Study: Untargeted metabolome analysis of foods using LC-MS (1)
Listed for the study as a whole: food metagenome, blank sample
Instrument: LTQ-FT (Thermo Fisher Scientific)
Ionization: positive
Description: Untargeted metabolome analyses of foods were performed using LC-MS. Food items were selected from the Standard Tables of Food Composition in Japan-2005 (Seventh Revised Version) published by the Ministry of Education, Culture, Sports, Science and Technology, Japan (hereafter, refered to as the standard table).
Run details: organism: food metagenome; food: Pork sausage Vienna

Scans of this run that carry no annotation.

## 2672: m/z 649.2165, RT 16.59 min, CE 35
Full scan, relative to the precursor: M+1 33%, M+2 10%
+++ (> 25 %): 486.9833	529.4470	550.9299	559.9527	595.1397 | ++ (5–25 %): 307.0234	325.1644	365.2678	407.4086	531.1928	559.0058	613.2630	630.7859	631.5086

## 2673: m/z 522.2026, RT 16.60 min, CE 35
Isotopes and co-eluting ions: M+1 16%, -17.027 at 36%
+++ (> 25 %): 486.7384	504.7308 | ++ (5–25 %): 325.0527	343.0295	484.9847 | + (≤ 5 %): 441.2044	513.3616

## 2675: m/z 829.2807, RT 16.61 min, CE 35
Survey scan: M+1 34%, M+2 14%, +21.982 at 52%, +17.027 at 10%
+++ (> 25 %): 620.3696

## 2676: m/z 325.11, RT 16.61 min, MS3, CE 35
+++ (> 25 %): 162.7568	271.1646	274.7542	288.6962 | ++ (5–25 %): 96.9696	145.0397	270.4926

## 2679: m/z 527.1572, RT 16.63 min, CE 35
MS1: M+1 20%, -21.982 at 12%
+++ (> 25 %): 347.1706	365.2265	467.2148 | ++ (5–25 %): 305.1137	366.3137	509.3177

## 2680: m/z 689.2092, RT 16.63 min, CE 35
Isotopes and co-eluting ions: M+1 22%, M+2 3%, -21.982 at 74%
+++ (> 25 %): 347.0908	365.1497	509.2954	527.3128	629.2858 | ++ (5–25 %): 467.2697	510.2109	528.2398	569.1845	630.3575	671.3305

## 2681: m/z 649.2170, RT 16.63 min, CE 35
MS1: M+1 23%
+++ (> 25 %): 325.0895	527.2628	529.4091	600.2391 | ++ (5–25 %): 305.0417	306.7237	486.0300	513.6619	516.0842	520.5568	542.7647	551.3162	559.0689	610.4244

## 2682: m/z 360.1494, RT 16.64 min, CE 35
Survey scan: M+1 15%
+++ (> 25 %): 324.9858 | ++ (5–25 %): 341.9913	342.9619

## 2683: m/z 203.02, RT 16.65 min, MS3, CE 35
+++ (> 25 %): 106.6655	143.2186

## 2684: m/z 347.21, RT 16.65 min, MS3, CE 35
+++ (> 25 %): 184.9876	317.1318 | ++ (5–25 %): 202.6988	227.1787

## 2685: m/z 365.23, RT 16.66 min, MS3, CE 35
+++ (> 25 %): 203.0339	305.2776	347.1889 | ++ (5–25 %): 184.9592	306.3239	335.1363 | + (≤ 5 %): 245.1456

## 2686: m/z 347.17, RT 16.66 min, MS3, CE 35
+++ (> 25 %): 184.9643 | ++ (5–25 %): 167.1632	203.1264	329.1520

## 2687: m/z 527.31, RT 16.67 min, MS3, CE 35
+++ (> 25 %): 347.2345	365.2692	467.2986 | ++ (5–25 %): 509.2007 | + (≤ 5 %): 468.3910

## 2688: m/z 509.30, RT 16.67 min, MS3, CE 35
+++ (> 25 %): 347.1308

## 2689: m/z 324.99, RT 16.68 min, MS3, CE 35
+++ (> 25 %): 144.8943	162.8581	271.0713	288.6225 | ++ (5–25 %): 127.1244	252.8825	289.4393	307.0535

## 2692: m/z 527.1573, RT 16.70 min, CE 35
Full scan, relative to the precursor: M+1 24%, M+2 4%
+++ (> 25 %): 347.1520	365.1555	467.2350 | ++ (5–25 %): 509.2535

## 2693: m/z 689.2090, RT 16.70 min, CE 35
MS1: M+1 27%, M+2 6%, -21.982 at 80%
+++ (> 25 %): 365.1938	509.2877	527.3586	629.3165 | ++ (5–25 %): 347.1436	366.1480	467.2563	510.3824	528.3052	671.2171 | + (≤ 5 %): 569.2679

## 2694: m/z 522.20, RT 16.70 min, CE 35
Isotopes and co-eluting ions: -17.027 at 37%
+++ (> 25 %): 324.9649	487.3745	504.4138	505.0916 | ++ (5–25 %): 342.1439	343.0420	434.3318	513.1279 | + (≤ 5 %): 134.1588	315.2521	485.3215	503.1774

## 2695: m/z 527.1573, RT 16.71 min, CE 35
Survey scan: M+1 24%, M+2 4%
+++ (> 25 %): 347.0930	365.2108	366.2767	467.2496 | ++ (5–25 %): 305.2508	348.1683	468.1677	509.2623	510.3021

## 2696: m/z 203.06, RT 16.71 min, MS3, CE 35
+++ (> 25 %): 113.0797	142.6366 | ++ (5–25 %): 184.9020

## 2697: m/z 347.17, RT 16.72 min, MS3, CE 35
+++ (> 25 %): 185.0760	317.1169 | ++ (5–25 %): 167.0501	301.1579

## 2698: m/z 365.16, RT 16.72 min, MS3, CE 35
+++ (> 25 %): 203.0692	305.1351	347.1774 | ++ (5–25 %): 184.9688	274.9589

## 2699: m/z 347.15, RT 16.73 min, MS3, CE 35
+++ (> 25 %): 184.9634 | ++ (5–25 %): 257.0208 | + (≤ 5 %): 214.2503	317.1592

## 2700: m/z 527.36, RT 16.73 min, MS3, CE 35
+++ (> 25 %): 347.1948	365.2656	467.2604 | ++ (5–25 %): 203.4094	305.0406	407.2302	468.3949	509.4835

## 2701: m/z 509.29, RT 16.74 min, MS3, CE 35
+++ (> 25 %): 347.2560

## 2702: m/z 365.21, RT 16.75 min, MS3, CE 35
+++ (> 25 %): 202.9836	262.6001	305.0706	306.0377	344.2123	348.3932 | ++ (5–25 %): 246.1723	347.2138

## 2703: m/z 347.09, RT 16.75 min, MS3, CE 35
+++ (> 25 %): 184.8885	329.2322 | ++ (5–25 %): 130.8477	203.1113	317.5276

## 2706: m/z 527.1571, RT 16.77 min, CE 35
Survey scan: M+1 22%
+++ (> 25 %): 347.1501	365.1486	467.2940 | ++ (5–25 %): 366.2085	509.3092

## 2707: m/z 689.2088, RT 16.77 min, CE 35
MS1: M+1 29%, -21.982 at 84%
+++ (> 25 %): 509.1926	527.2149	629.3179 | ++ (5–25 %): 347.2279	365.2568	510.0626	528.3668	630.3679	671.4533

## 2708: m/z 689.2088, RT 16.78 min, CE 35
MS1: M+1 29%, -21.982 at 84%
+++ (> 25 %): 347.2945	365.0661	366.1825	509.3150	510.1611	527.2724	528.2696	630.4338 | ++ (5–25 %): 305.2396	511.2256	529.5162	629.4385 | + (≤ 5 %): 467.2548	592.0567

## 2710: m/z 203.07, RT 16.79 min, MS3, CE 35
+++ (> 25 %): 112.8181 | ++ (5–25 %): 143.0282

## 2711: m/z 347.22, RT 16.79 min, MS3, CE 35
+++ (> 25 %): 185.0687	203.0219	317.0660	329.1448 | ++ (5–25 %): 245.1369

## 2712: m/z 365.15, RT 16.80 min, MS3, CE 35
+++ (> 25 %): 203.1176	305.1678	347.2003 | ++ (5–25 %): 185.1567	274.9566	335.2967 | + (≤ 5 %): 210.5272

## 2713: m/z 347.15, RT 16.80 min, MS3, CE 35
+++ (> 25 %): 185.3485	317.0321

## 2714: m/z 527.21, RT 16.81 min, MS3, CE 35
+++ (> 25 %): 347.2450	365.2722	467.2490 | ++ (5–25 %): 468.3915	509.1005 | + (≤ 5 %): 407.0698

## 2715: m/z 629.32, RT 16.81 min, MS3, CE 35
+++ (> 25 %): 467.3967	509.2725	569.3274 | ++ (5–25 %): 305.0382	347.1609	510.3399	570.1968 | + (≤ 5 %): 611.2113

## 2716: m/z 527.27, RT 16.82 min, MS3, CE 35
+++ (> 25 %): 347.1152	365.2292	467.2990 | ++ (5–25 %): 348.2139	366.2522	407.2163	468.2351	509.1190 | + (≤ 5 %): 305.2245

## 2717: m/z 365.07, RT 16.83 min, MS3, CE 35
+++ (> 25 %): 203.2179

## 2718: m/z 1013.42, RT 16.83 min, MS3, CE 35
+++ (> 25 %): 689.3903	833.4031	851.4543	953.3636 | ++ (5–25 %): 509.3268	671.2023	791.3512	995.3835 | + (≤ 5 %): 527.3301	893.6226

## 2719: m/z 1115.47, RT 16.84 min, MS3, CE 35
+++ (> 25 %): 953.2875	995.3940	1055.3741 | ++ (5–25 %): 629.1813	671.5412	791.5389	833.1096	893.5739

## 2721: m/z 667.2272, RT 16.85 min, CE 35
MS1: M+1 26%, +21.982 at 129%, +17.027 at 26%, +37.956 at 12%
+++ (> 25 %): 527.2991 | ++ (5–25 %): 386.8627	520.0371	648.5605	649.3470	650.1581 | + (≤ 5 %): 487.3179	549.2653

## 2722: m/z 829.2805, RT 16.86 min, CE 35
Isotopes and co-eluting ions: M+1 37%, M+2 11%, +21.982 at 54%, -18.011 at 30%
+++ (> 25 %): 486.8011	618.5417	649.1225	689.2126	711.2150	799.5585 | ++ (5–25 %): 391.4047	810.9379

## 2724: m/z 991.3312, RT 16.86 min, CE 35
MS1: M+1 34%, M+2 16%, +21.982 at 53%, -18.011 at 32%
+++ (> 25 %): 548.9302	809.9829	888.6492 | ++ (5–25 %): 805.8435

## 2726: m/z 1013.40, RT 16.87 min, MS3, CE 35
+++ (> 25 %): 689.4512	833.2856	851.4330	953.4755 | ++ (5–25 %): 527.3571	671.3311	791.2006	893.4449

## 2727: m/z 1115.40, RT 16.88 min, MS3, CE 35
+++ (> 25 %): 953.4517	1055.4814 | ++ (5–25 %): 509.0878	629.1319	671.2068	731.4198	791.5477	833.2633	893.3652	995.4690 | + (≤ 5 %): 1013.3435

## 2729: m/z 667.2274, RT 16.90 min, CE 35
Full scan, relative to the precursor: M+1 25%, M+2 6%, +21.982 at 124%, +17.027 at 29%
+++ (> 25 %): 527.3102	648.7480 | ++ (5–25 %): 324.8813	366.9351	429.2136	486.8112	549.3367	657.2123 | + (≤ 5 %): 342.9146	471.2451	548.2421	629.4661

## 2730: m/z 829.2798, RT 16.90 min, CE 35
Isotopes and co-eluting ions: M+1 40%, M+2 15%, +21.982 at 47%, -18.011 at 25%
+++ (> 25 %): 431.4740	527.1489	649.1438	689.1202	788.6111 | ++ (5–25 %): 527.8864	563.2064	591.0441	682.2303	689.7275

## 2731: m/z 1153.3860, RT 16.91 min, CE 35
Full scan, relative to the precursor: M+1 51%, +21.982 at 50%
+++ (> 25 %): 325.1606	1006.3893

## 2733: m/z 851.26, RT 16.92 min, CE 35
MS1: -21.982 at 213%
+++ (> 25 %): 509.2827	527.2812	671.3964	689.3857	791.3506 | ++ (5–25 %): 347.2475	365.1820	510.2737	629.3058	690.3184	792.3509	833.3773

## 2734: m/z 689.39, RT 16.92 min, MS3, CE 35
+++ (> 25 %): 347.3669	509.2198	527.2545	629.2888 | ++ (5–25 %): 305.1557	343.5690	365.2441	457.3331	467.2996	510.0673	528.3439	630.4733	671.3345	672.6098

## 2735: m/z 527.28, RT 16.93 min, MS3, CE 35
+++ (> 25 %): 203.0207	347.3577	365.2213	509.2562 | ++ (5–25 %): 467.1205

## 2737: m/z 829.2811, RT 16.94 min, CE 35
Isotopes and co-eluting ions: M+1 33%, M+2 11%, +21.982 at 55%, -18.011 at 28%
+++ (> 25 %): 486.9290	591.1818	666.7682	689.2629	691.3249	711.3651	811.8621 | ++ (5–25 %): 546.9679	700.8901	770.4234

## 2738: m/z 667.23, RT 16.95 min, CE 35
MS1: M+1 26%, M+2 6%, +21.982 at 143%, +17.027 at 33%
+++ (> 25 %): 527.2899	648.5968 | ++ (5–25 %): 324.7252	387.0226	429.2416	486.1411	486.9136	548.9551	569.2208	577.3527 | + (≤ 5 %): 445.1451

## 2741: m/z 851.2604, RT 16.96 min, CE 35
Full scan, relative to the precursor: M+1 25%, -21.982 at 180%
+++ (> 25 %): 509.3160	527.3410	671.4628	689.3126	791.4073 | ++ (5–25 %): 347.2768	365.2157	629.4255	731.2292	792.4744	833.3050

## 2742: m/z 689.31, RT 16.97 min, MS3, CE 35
+++ (> 25 %): 365.1249	509.1868	527.2641	629.2488 | ++ (5–25 %): 347.2804	467.4078	528.5142	671.0886

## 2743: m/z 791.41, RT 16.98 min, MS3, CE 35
+++ (> 25 %): 305.1081	509.1202	569.1808	629.2614	671.3179	731.3651 | ++ (5–25 %): 467.2814	630.6790	672.2823	732.3201	773.3283

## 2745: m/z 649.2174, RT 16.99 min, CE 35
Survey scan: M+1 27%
+++ (> 25 %): 270.9471	306.8123	324.8845	445.2154	486.9481	527.2097	529.3257	602.9874	611.1970	611.9943	631.2482 | ++ (5–25 %): 366.2474	502.7425	591.4167

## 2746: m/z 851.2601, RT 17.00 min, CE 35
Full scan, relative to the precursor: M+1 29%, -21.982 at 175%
+++ (> 25 %): 509.1633	527.3286	671.2508	689.3268	791.3348 | ++ (5–25 %): 347.2415	365.3062	467.1829	528.3103	629.3737	690.3850	731.4540	792.3472	833.5652

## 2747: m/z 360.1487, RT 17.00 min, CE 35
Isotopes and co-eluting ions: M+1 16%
+++ (> 25 %): 325.0766 | ++ (5–25 %): 342.1944	343.0262

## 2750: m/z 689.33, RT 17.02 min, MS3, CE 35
+++ (> 25 %): 365.2504	509.2725	527.3370	629.4168 | ++ (5–25 %): 347.1315	467.3384	528.4800	630.5634	659.4628	672.8830 | + (≤ 5 %): 600.1621

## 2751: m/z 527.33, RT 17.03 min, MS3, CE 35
+++ (> 25 %): 347.0595	365.2479	467.3984 | ++ (5–25 %): 364.6422	366.4097	497.0171

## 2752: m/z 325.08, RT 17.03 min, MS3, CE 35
+++ (> 25 %): 144.8245	162.8568	271.0613	288.9191 | ++ (5–25 %): 126.7060	306.5554

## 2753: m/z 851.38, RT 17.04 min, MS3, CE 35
+++ (> 25 %): 527.2720	671.3658	689.2989	791.4340 | ++ (5–25 %): 467.0867	509.2790	629.2027	833.3403

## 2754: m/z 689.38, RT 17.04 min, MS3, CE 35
+++ (> 25 %): 509.2777	527.3040	629.3282 | ++ (5–25 %): 346.9818	365.2597	569.1581	671.5374

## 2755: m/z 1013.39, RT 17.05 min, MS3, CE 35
+++ (> 25 %): 689.3483	833.3000	851.3477	953.3860 | ++ (5–25 %): 509.3817	527.1676	671.3076	791.2666	995.5178

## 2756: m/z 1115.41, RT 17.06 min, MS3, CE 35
+++ (> 25 %): 833.3965	953.4788	995.4847	1055.4141 | ++ (5–25 %): 629.3086	671.3328	731.2799	791.4528

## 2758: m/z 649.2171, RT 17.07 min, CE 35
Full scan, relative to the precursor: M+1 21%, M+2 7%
+++ (> 25 %): 242.7712	307.0898	450.9305	487.1321	527.1874	529.5358	551.0732	589.6292	603.3128	613.1375 | ++ (5–25 %): 433.0131	631.1287

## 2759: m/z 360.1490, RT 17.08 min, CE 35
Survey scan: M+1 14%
+++ (> 25 %): 325.0176 | ++ (5–25 %): 342.1374	342.9087 | + (≤ 5 %): 162.8222

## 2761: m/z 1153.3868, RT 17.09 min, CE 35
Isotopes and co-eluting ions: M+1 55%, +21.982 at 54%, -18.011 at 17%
+++ (> 25 %): 557.4105	1036.1226

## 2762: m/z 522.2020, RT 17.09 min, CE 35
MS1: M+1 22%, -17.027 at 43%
+++ (> 25 %): 324.8087	485.9796	486.9097	504.8950 | ++ (5–25 %): 342.8133	504.0208

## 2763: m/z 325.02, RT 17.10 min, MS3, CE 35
+++ (> 25 %): 144.8898	162.9124	271.1480	289.0167 | ++ (5–25 %): 247.2399	258.5114	305.8284 | + (≤ 5 %): 307.0544

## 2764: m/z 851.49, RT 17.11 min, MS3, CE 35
+++ (> 25 %): 671.3035	689.3506	791.3656 | ++ (5–25 %): 509.3058	527.2495	629.3614	833.1993 | + (≤ 5 %): 346.9982

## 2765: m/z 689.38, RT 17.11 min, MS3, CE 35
+++ (> 25 %): 509.2739	527.2831	629.3144 | ++ (5–25 %): 347.1626	528.2298	671.4081

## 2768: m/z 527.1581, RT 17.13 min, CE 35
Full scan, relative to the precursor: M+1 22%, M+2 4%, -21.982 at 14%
+++ (> 25 %): 347.1696	365.1700	467.1948 | ++ (5–25 %): 366.1002	509.2382 | + (≤ 5 %): 305.1960	468.1284

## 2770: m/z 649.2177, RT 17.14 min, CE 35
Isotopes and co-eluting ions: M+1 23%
+++ (> 25 %): 270.0915	529.6108	559.3666	599.5109 | ++ (5–25 %): 486.6849

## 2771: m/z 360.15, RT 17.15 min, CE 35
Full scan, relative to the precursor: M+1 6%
+++ (> 25 %): 324.9215 | ++ (5–25 %): 289.0273	342.1346	343.0396

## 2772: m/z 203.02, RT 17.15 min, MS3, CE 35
+++ (> 25 %): 143.1976

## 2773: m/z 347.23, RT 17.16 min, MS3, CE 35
+++ (> 25 %): 185.0464	193.3896	317.1317	329.4192

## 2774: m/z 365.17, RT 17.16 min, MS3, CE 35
+++ (> 25 %): 203.0716	305.2018	347.1792 | ++ (5–25 %): 143.1845

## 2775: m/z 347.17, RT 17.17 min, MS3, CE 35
+++ (> 25 %): 184.9823 | ++ (5–25 %): 114.2359	167.2897	203.1076	317.1128 | + (≤ 5 %): 282.2585

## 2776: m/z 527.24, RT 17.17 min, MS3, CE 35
+++ (> 25 %): 347.1821	365.3015	467.3359 | ++ (5–25 %): 468.4681	509.1700

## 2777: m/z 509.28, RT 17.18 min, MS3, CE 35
+++ (> 25 %): 347.2214

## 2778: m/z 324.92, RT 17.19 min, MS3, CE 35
+++ (> 25 %): 144.9370	163.0133	287.7435	288.9578	306.7911 | ++ (5–25 %): 127.0145	171.6311	270.9487

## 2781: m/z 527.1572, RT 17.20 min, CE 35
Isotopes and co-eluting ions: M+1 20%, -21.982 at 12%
+++ (> 25 %): 347.1600	365.2388	467.2261 | ++ (5–25 %): 366.2582	509.2850 | + (≤ 5 %): 305.0396	348.1664

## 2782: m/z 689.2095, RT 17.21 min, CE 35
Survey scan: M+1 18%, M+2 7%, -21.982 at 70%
+++ (> 25 %): 365.2094	509.2518	527.2186	629.3271 | ++ (5–25 %): 347.1850	467.1551	528.3147	671.3669 | + (≤ 5 %): 630.3799

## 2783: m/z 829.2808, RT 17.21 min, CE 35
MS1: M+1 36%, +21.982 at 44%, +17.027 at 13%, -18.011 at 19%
+++ (> 25 %): 549.3923	711.2325 | ++ (5–25 %): 289.2385

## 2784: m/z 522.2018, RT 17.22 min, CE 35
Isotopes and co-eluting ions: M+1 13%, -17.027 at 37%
+++ (> 25 %): 324.9915	486.1407	486.8350	504.1064	504.9279 | ++ (5–25 %): 237.1049	241.2583	250.9570	342.2282	342.9056	484.5701	506.2489

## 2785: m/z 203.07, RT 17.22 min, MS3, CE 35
+++ (> 25 %): 185.1113

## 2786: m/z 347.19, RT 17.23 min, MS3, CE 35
+++ (> 25 %): 185.0167	202.8013	317.5599

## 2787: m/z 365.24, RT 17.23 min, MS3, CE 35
+++ (> 25 %): 202.9648	305.1215 | ++ (5–25 %): 246.0697	335.2187	336.2462	347.2613

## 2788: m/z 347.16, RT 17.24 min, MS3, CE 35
+++ (> 25 %): 184.9911
